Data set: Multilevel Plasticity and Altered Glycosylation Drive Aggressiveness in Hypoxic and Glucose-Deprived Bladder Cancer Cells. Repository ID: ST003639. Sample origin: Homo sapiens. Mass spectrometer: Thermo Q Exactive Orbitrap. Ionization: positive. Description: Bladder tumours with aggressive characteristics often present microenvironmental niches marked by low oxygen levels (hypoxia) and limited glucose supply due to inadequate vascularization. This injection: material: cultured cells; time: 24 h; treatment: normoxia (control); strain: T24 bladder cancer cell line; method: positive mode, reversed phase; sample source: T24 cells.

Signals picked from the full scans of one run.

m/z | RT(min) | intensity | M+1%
156.138 | 13.70 | 4.9e4 | -
151.112 | 13.70 | 4.7e4 | -
150.086 | 13.70 | 4.2e4 | -
705.583 | 13.73 | 4.8e4 | -
161.096 | 13.73 | 4.5e4 | -
542.496 | 13.75 | 2.8e5 | -
176.135 | 13.75 | 4.6e4 | -
449.397 | 13.75 | 4.3e4 | -
549.505 | 13.77 | 8.3e4 | -
419.350 | 13.77 | 4.7e4 | -
136.065 | 13.79 | 2.9e5 | -
510.503 | 13.86 | 4.8e4 | -
412.394 | 13.86 | 4.7e4 | -
522.502 | 13.86 | 4.4e4 | -
517.426 | 13.88 | 4.7e4 | -
136.039 | 13.91 | 2.1e5 | -
832.237 | 13.91 | 4.3e4 | -
908.235 | 13.93 | 9.1e4 | -
244.190 | 13.95 | 4.8e4 | -
813.616 | 13.95 | 4.0e4 | -
759.219 | 13.98 | 8.3e4 | -
518.501 | 13.98 | 7.0e4 | -
750.540 | 13.98 | 4.6e4 | -
123.055 | 13.98 | 4.4e4 | -
270.279 | 13.98 | 4.4e4 | -
585.469 | 13.98 | 4.1e4 | -
130.164 | 13.98 | 4.1e4 | -
186.222 | 13.98 | 3.9e4 | -
1049.908 | 13.98 | 3.9e4 | -
112.051 | 14.00 | 7.3e4 | -
174.091 | 14.00 | 5.5e4 | -
553.499 | 14.00 | 4.9e4 | -
836.612 | 14.00 | 4.9e4 | -
1025.910 | 14.02 | 4.1e4 | -
419.315 | 14.04 | 1.2e5 | -
130.199 | 14.04 | 3.6e4 | -
184.073 | 14.07 | 5.7e4 | -
512.476 | 14.07 | 5.0e4 | -
150.043 | 14.07 | 4.8e4 | -
506.471 | 14.07 | 4.6e4 | -
